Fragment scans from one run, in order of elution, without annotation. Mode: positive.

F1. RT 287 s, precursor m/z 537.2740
263.1257  100 / 461.1853  83 / 129.0771  58 / 226.1380  54 / 70.0316  49 /
169.1122  45 / 120.0540  41 / 245.1132  29 / 217.1170  28 / 462.1873  26

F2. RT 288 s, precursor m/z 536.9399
461.1825  100 / 263.1250  42 / 129.0766  29 / 479.1937  29 / 462.1864  28 /
226.1389  23 / 136.0502  15 / 169.1105  14 / 534.3779  14 / 120.0542  14

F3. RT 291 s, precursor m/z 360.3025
255.2160  100 / 132.0764  78 / 256.2208  18 / 133.0790  15 / 114.0659  13 /
109.0734  9 / 147.0909  6 / 123.0896  5 / 130.9766  5 / 360.2995  5

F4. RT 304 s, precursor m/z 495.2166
495.2153  100 / 105.0055  80 / 211.0598  17 / 439.1516  16 / 478.2101  6 /
373.1709  5 / 106.0087  5 / 195.0647  4 / 440.1538  4 / 374.1833  3

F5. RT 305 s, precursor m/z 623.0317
540.0042  100 / 623.0312  84 / 477.9848  40 / 558.0151  33 / 393.9635  25 /
475.9898  22 / 455.9824  22 / 413.9699  17 / 415.9657  15 / 331.9433  12

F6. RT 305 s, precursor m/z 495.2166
495.2157  100 / 105.0053  76 / 211.0624  22 / 439.1479  15 / 440.1545  9 /
478.2114  9 / 106.0096  7 / 373.1737  6 / 195.0656  6 / 374.1821  5

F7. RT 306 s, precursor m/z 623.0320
540.0036  100 / 623.0308  85 / 477.9854  41 / 558.0142  33 / 393.9641  23 /
475.9895  22 / 455.9825  21 / 413.9703  16 / 331.9434  14 / 415.9659  13

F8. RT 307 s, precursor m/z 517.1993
517.2009  100 / 515.3676  16 / 129.0770  12 / 70.0315  11 / 136.0493  7 /
515.3041  6 / 130.9783  6 / 120.0508  6 / 462.1506  5 / 86.0660  5

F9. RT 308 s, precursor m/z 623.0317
540.0038  100 / 623.0317  81 / 477.9847  41 / 558.0148  32 / 393.9632  28 /
475.9883  24 / 455.9821  21 / 413.9694  17 / 415.9664  14 / 331.9436  13

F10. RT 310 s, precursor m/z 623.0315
540.0039  100 / 623.0314  79 / 477.9850  39 / 558.0146  32 / 475.9898  25 /
393.9631  25 / 455.9825  19 / 413.9706  18 / 331.9435  15 / 415.9660  13

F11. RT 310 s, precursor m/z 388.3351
269.2335  100 / 255.2161  27 / 270.2373  24 / 256.2202  5 / 388.3355  5 /
130.9755  3

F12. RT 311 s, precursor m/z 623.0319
540.0037  100 / 623.0317  85 / 477.9852  40 / 558.0145  33 / 393.9633  27 /
475.9904  23 / 455.9835  20 / 413.9702  17 / 331.9438  15 / 415.9670  14

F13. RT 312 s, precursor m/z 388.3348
255.2168  100 / 269.2336  60 / 256.2190  24 / 270.2357  17 / 130.9762  7 /
84.0503  6 / 110.0436  6 / 148.9934  3 / 167.1023  3

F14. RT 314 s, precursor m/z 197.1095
154.0501  100 / 98.0306  47 / 70.0318  38 / 124.0861  35 / 197.1089  29 /
153.0436  24 / 98.9459  24 / 169.1117  21 / 100.0467  20 / 116.9595  11

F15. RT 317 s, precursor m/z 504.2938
283.2503  100 / 284.2541  22 / 504.2920  14 / 102.0629  12 / 380.3050  5 /
142.0597  2 / 337.2132  2 / 285.2564  2 / 136.0492  2

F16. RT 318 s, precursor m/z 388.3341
283.2504  100 / 132.0765  68 / 284.2539  22 / 225.0259  12 / 388.3349  11 /
114.0645  9 / 133.0794  7 / 299.0495  6 / 150.0891  5 / 223.0476  4

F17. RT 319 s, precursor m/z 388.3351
283.2506  100 / 132.0767  79 / 284.2531  23 / 225.0263  15 / 388.3346  10 /
114.0637  7 / 133.0794  7 / 223.0448  7 / 150.0894  7 / 88.0447  6

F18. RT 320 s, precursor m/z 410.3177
132.0770  100 / 410.3172  78 / 295.2529  11 / 133.0811  7 / 136.0519  5 /
129.0769  4 / 130.9768  4 / 86.0650  4 / 88.0459  3 / 130.0394  3

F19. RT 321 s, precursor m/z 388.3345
283.2498  100 / 132.0773  63 / 284.2549  19 / 114.0639  9 / 388.3354  9 /
88.0454  7 / 150.0908  6 / 133.0807  6 / 225.0269  3 / 70.0307  3

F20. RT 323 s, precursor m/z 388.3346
283.2512  100 / 132.0768  58 / 284.2550  22 / 148.9886  10 / 388.3354  8 /
84.0519  6 / 114.0660  6 / 130.9749  6 / 129.0752  5 / 225.0249  5

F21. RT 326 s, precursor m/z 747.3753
747.3782  100 / 568.2832  5 / 371.1596  4 / 518.2820  4 / 353.1443  3 /
691.3171  3 / 534.2678  3 / 730.3807  2 / 566.2516  2 / 285.1356  2

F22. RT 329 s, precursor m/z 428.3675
309.2672  100 / 310.2722  35 / 428.3696  5 / 83.0549  4 / 121.0751  3 /
311.2727  2

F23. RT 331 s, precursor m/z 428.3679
309.2672  100 / 310.2691  31 / 428.3658  7 / 311.2790  5 / 97.0728  3 /
83.0531  3 / 123.0899  2

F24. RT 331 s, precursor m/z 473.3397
473.3415  100 / 251.0328  14 / 307.0989  10 / 363.1650  9 / 263.1248  4 /
171.0550  3 / 471.2394  3

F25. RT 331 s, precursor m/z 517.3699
517.3662  100 / 283.2516  11 / 297.2640  9 / 515.3621  5 / 133.0338  4 /
129.0761  3

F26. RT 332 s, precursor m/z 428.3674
309.2672  100 / 310.2700  28 / 428.3643  7 / 311.2791  4 / 97.0713  3

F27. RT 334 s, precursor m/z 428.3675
309.2675  100 / 310.2710  26 / 428.3665  6 / 311.2745  4

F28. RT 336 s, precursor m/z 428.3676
309.2668  100 / 310.2712  25 / 428.3672  6 / 311.2754  4 / 83.0547  2

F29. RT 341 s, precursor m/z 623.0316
540.0037  100 / 623.0314  89 / 477.9852  37 / 558.0150  34 / 393.9634  25 /
455.9825  22 / 475.9892  21 / 415.9654  14 / 413.9706  14 / 331.9448  14

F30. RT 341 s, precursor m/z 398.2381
398.2383  100 / 283.2520  17 / 263.2293  2 / 150.0784  2 / 311.2862  2 /
149.1070  2 / 396.2263  2 / 110.0429  2

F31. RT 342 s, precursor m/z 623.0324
540.0035  100 / 623.0310  86 / 477.9850  37 / 558.0150  33 / 475.9902  22 /
393.9630  22 / 455.9829  18 / 413.9694  14 / 415.9661  13 / 331.9426  12

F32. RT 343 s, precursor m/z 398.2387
398.2380  100 / 283.2511  18 / 309.2694  3 / 130.9756  3 / 311.2761  2 /
95.0552  2 / 253.1259  2

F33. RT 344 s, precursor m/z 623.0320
540.0039  100 / 623.0318  80 / 477.9847  40 / 558.0154  34 / 393.9632  25 /
475.9891  24 / 455.9820  23 / 413.9705  16 / 331.9443  14 / 415.9665  13

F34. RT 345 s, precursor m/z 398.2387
398.2364  100 / 283.2507  37 / 311.2848  5

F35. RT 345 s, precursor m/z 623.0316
540.0035  100 / 623.0311  85 / 477.9849  40 / 558.0142  34 / 475.9883  23 /
393.9623  23 / 455.9819  21 / 413.9710  16 / 415.9663  15 / 331.9437  14

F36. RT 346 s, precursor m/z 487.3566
487.3561  100 / 485.1074  11 / 211.0621  4 / 136.0528  2 / 307.0978  2 /
283.2486  2 / 255.2160  2 / 305.1440  2 / 133.0767  2

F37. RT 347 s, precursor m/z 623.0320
540.0032  100 / 623.0322  84 / 477.9851  37 / 558.0156  32 / 393.9632  26 /
475.9884  25 / 455.9823  20 / 413.9703  15 / 331.9438  15 / 415.9649  14

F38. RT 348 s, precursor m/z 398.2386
398.2400  100 / 283.2531  65 / 159.0944  16 / 297.2682  14

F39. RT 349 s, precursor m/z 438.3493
438.3512  100 / 132.0769  74 / 183.1292  13 / 229.1380  12 / 309.2668  9 /
133.0794  7 / 323.2811  7 / 114.0641  4 / 230.1385  3

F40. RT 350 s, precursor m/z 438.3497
132.0769  100 / 438.3497  99 / 229.1383  11 / 183.1299  9 / 133.0825  8 /
309.2674  7 / 323.2818  7 / 326.1956  5 / 70.0308  5 / 86.0654  4

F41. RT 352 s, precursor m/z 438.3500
438.3487  100 / 132.0762  89 / 70.0303  6 / 229.1397  6 / 152.0484  5 /
323.2844  5 / 309.2697  5 / 183.1301  4 / 133.0813  4 / 211.1277  3

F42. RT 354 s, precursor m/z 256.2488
256.2489  100 / 102.0632  14 / 88.0446  11 / 144.1145  3

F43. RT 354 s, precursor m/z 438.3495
438.3507  100 / 132.0765  66 / 309.2672  16 / 180.0471  12 / 183.1292  8 /
326.1972  8 / 229.1376  8 / 133.0791  7 / 152.0473  6 / 114.0635  4

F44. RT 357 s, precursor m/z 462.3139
462.3145  100 / 350.1815  21 / 351.1883  7 / 353.1971  4

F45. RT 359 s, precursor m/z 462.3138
462.3147  100 / 350.1855  15 / 459.3468  14 / 351.1901  7 / 184.8714  5 /
123.0914  4 / 277.1291  4 / 459.2910  4

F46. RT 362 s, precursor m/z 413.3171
413.3153  100 / 311.2832  18 / 132.0760  9 / 297.2679  8 / 283.2536  6

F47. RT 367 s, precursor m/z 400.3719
311.2834  100 / 312.2870  28 / 283.2506  13 / 284.2537  4 / 104.9636  4 /
184.8686  4

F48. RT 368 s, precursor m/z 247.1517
124.0609  100 / 148.0628  34 / 165.0910  14 / 125.0626  13 / 98.0339  9 /
120.0537  8 / 107.0311  8 / 154.0513  7 / 83.0302  5 / 70.0310  5

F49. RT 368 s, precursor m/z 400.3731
311.2834  100 / 312.2897  24 / 283.2515  17 / 400.3752  5 / 284.2575  5 /
184.8647  4

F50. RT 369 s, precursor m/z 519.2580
519.2572  100 / 517.3777  12 / 184.8663  10

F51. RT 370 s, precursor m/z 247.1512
124.0606  100 / 148.0629  14 / 120.0550  12 / 107.0343  9 / 70.0322  8 /
154.0514  7 / 98.0329  7 / 165.0901  7 / 83.0308  4 / 103.0260  4

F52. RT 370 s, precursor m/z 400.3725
311.2835  100 / 312.2884  31 / 283.2567  17 / 284.2548  7 / 400.3678  6 /
184.8667  5 / 313.2905  4

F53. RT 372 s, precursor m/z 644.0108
641.4094  100 / 283.2523  70 / 642.4092  55 / 284.2552  28 / 311.2848  24 /
255.2201  16 / 640.5894  14 / 641.9326  8 / 312.2876  8 / 363.1646  7

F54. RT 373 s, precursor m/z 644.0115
641.4108  100 / 642.4147  48 / 283.2512  46 / 284.2546  18 / 255.2186  15 /
640.5900  9 / 301.1979  7 / 311.2817  6 / 257.2256  6 / 309.1191  6

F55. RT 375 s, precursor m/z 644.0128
641.4105  100 / 283.2496  78 / 642.4109  53 / 311.2839  24 / 284.2533  23 /
255.2165  19 / 641.9319  12 / 640.5874  9 / 312.2880  9 / 641.5903  6

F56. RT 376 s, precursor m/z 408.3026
311.2830  100 / 250.1631  16 / 312.2827  10 / 136.0474  10 / 150.0654  8 /
80.9868  7 / 206.1314  6 / 93.9971  5 / 178.1006  5 / 192.1131  5

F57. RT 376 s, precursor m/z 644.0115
641.4137  100 / 283.2512  99 / 642.4114  48 / 284.2510  40 / 641.9316  22 /
311.2815  21 / 255.2176  20 / 312.2817  13 / 640.6006  12 / 641.5866  11

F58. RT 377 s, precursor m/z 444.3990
311.2831  100 / 325.3020  43 / 312.2872  29 / 326.3009  8 / 444.3987  6 /
313.2928  3 / 184.8672  3 / 107.0576  3 / 163.1249  2

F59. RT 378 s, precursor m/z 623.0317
540.0045  100 / 623.0314  79 / 477.9854  37 / 558.0156  31 / 475.9900  21 /
393.9629  21 / 455.9818  20 / 415.9651  14 / 413.9697  14 / 331.9443  13

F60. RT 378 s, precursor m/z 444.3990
311.2830  100 / 312.2861  28 / 325.2995  17 / 444.3987  7 / 326.3026  4

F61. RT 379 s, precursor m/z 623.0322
540.0036  100 / 623.0316  92 / 477.9851  43 / 558.0156  34 / 455.9826  22 /
475.9896  21 / 393.9630  21 / 415.9650  16 / 413.9707  14 / 331.9441  12

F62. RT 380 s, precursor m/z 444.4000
311.2827  100 / 312.2856  28 / 325.3002  11 / 444.4002  7 / 326.3074  4 /
313.2922  3

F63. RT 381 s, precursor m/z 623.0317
540.0038  100 / 623.0313  80 / 477.9857  40 / 558.0156  35 / 393.9632  23 /
475.9895  21 / 455.9830  21 / 413.9703  16 / 331.9440  13 / 415.9671  13

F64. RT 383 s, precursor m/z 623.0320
540.0040  100 / 623.0314  86 / 477.9849  39 / 558.0156  31 / 393.9630  24 /
455.9818  21 / 475.9898  20 / 415.9658  14 / 413.9705  13 / 331.9437  12

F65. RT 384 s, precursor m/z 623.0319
540.0033  100 / 623.0316  90 / 477.9861  36 / 558.0155  33 / 475.9886  22 /
393.9629  22 / 455.9835  20 / 413.9701  15 / 415.9657  14 / 331.9442  13

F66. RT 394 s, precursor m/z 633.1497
633.1505  100 / 184.8667  6 / 214.9493  4 / 631.4829  4 / 200.9351  3 /
631.3957  2 / 311.1339  2

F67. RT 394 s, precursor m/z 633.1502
633.1515  100 / 184.8691  4 / 214.9524  2 / 301.0468  2 / 172.9604  2

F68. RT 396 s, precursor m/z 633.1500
633.1500  100 / 329.2322  22 / 184.8685  7 / 631.4906  3 / 225.0418  3 /
356.0581  3 / 330.2323  3

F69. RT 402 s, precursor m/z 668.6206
311.2836  100 / 283.2514  92 / 668.6239  27 / 312.2869  26 / 284.2542  16 /
184.8710  6 / 285.2562  6 / 519.2597  5 / 665.4330  5 / 413.2545  4

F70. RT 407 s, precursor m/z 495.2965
495.2978  100 / 184.8685  5 / 441.2101  5 / 237.0922  3 / 179.0463  3 /
493.2404  3

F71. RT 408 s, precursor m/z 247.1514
124.0609  100 / 148.0638  35 / 165.0919  11 / 107.0324  9 / 125.0625  8 /
120.0541  8 / 154.0504  4 / 189.0926  3

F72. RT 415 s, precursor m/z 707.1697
707.1706  100 / 551.3234  6 / 495.2661  4 / 607.3834  3 / 663.4600  2 /
705.3829  2 / 496.2617  2 / 284.9932  2 / 364.9490  2 / 552.3303  1

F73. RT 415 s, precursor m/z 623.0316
540.0044  100 / 623.0316  85 / 477.9843  40 / 558.0160  31 / 393.9627  21 /
475.9916  20 / 455.9821  19 / 413.9710  14 / 415.9660  13 / 331.9417  11

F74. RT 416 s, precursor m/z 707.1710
707.1696  100 / 607.3857  5 / 663.4615  4 / 495.2585  4 / 356.0610  4 /
184.8688  4 / 551.3222  3 / 284.7990  3 / 705.4155  2 / 496.2563  2

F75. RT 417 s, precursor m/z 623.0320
540.0043  100 / 623.0316  97 / 477.9850  38 / 558.0154  32 / 393.9636  26 /
475.9895  24 / 455.9829  22 / 415.9651  16 / 331.9424  12 / 413.9709  12

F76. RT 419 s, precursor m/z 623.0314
540.0037  100 / 623.0319  83 / 477.9853  40 / 558.0150  32 / 475.9897  25 /
393.9631  23 / 455.9823  18 / 415.9673  15 / 331.9424  15 / 413.9685  14

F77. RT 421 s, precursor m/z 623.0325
540.0032  100 / 623.0306  80 / 477.9843  35 / 558.0162  29 / 475.9890  20 /
393.9650  18 / 455.9814  14 / 415.9655  12 / 413.9704  10 / 541.0092  9

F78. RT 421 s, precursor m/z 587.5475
587.5471  100 / 519.2562  16 / 520.2615  7 / 184.8685  5 / 585.5298  3 /
585.4266  3 / 171.0413  2 / 558.0233  2 / 90.9458  1

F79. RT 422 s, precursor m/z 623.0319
540.0035  100 / 623.0323  88 / 477.9851  36 / 558.0132  27 / 475.9900  24 /
393.9658  23 / 455.9826  21 / 413.9690  17 / 541.0070  12 / 415.9656  11

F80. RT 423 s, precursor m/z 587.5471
587.5471  100 / 519.2557  14 / 520.2592  6 / 184.8682  3 / 521.2622  2 /
585.4453  2 / 585.5129  2 / 104.9618  1 / 242.8297  1 / 171.0420  1

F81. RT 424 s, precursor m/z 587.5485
587.5479  100 / 519.2589  13 / 520.2681  3 / 184.8693  3 / 585.4887  2 /
585.4422  2 / 346.7769  1 / 214.9515  1 / 171.0466  1 / 437.1833  1

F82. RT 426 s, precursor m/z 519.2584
519.2598  100 / 184.8684  7 / 517.3686  4 / 517.4056  3 / 172.9567  3 /
104.9652  2 / 185.8654  2

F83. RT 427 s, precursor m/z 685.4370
685.4366  100 / 311.2798  1

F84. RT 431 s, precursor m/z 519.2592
519.2577  100 / 184.8686  12 / 172.9591  4 / 517.3663  3 / 517.4373  3 /
517.2408  3 / 459.4064  2 / 104.9633  2 / 517.2865  2 / 516.4369  2

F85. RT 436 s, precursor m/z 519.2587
519.2583  100 / 517.3611  7 / 184.8676  7

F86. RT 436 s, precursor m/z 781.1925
781.1910  100 / 607.3885  3 / 105.0420  3 / 122.0709  3 / 116.1196  2 /
64.9452  2 / 587.5365  2 / 228.9683  2 / 779.5031  2 / 184.8669  2

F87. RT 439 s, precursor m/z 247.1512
124.0610  100 / 148.0640  32 / 165.0924  11 / 107.0309  11 / 125.0625  8 /
83.0303  7 / 120.0531  5 / 153.0421  3

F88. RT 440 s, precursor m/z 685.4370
685.4370  100

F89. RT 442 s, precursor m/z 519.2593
519.2584  100 / 184.8685  10 / 517.3677  5 / 214.9530  2 / 104.9640  2 /
185.8665  2

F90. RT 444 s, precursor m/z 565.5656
310.3002  100 / 282.2668  93 / 311.2996  24 / 299.2930  23 / 327.3257  20 /
283.2700  19 / 281.2831  18 / 309.3168  17 / 184.8689  15 / 104.9634  9

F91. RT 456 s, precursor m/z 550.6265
550.6262  100 / 184.8690  5 / 299.3329  4 / 172.9590  4 / 240.9532  4 /
90.9464  4 / 104.9633  3 / 132.9604  3 / 548.2936  3 / 298.3325  2

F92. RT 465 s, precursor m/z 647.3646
647.3631  100 / 184.8690  1 / 186.9764  1 / 158.9442  1 / 347.1615  1 /
645.5146  1 / 104.9644  1 / 172.9574  1 / 240.9535  1 / 644.5753  1

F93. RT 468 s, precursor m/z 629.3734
629.3727  100 / 172.9596  16 / 240.9526  8 / 627.5602  7 / 530.3685  6 /
104.9624  6 / 283.2464  6 / 184.8729  5 / 627.5253  5 / 158.9403  5

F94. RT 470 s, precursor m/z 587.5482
587.5471  100 / 519.2590  24 / 520.2623  7 / 104.9648  2 / 521.2625  2 /
585.5334  2 / 584.3781  2 / 184.8678  2 / 172.9584  2 / 158.9393  2

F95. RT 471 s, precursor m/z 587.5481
587.5474  100 / 519.2592  26 / 520.2603  7 / 104.9638  5 / 172.9582  3 /
585.5312  3 / 521.2654  2 / 585.4527  2 / 240.9527  1 / 90.9476  1

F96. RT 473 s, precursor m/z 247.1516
124.0607  100 / 148.0641  19 / 107.0326  13 / 165.0922  9 / 125.0635  8 /
177.0293  4 / 149.0640  3 / 83.0301  3 / 176.9896  3

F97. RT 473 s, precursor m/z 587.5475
587.5475  100 / 519.2587  31 / 520.2590  10 / 585.4391  3 / 585.5245  3 /
172.9575  3 / 521.2693  2 / 184.8681  2 / 418.2464  2 / 104.9628  1

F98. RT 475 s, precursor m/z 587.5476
587.5466  100 / 519.2609  26 / 520.2641  8 / 585.4468  7 / 585.5290  5 /
521.2623  3 / 437.1931  2 / 172.9572  2 / 104.9639  2 / 90.9466  2

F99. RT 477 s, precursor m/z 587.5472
587.5483  100 / 519.2571  29 / 585.4459  9 / 520.2606  9 / 585.5283  3 /
104.9644  2 / 172.9592  2 / 521.2648  2 / 214.9487  2 / 585.3682  2

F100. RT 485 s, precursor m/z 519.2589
519.2586  100 / 517.3713  7 / 177.0289  3 / 172.9579  3 / 196.9688  3 /
298.3408  2 / 516.3455  2 / 283.1083  2

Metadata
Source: Staphylococcus sp.
Instrument: impact HD
Sample: extract: SPE HLB, 100% MeOH elution; material: culture extract of skin isolate; setting: human skin isolate; medium: TSB
Dataset: Human Skin Microbiome Isolates
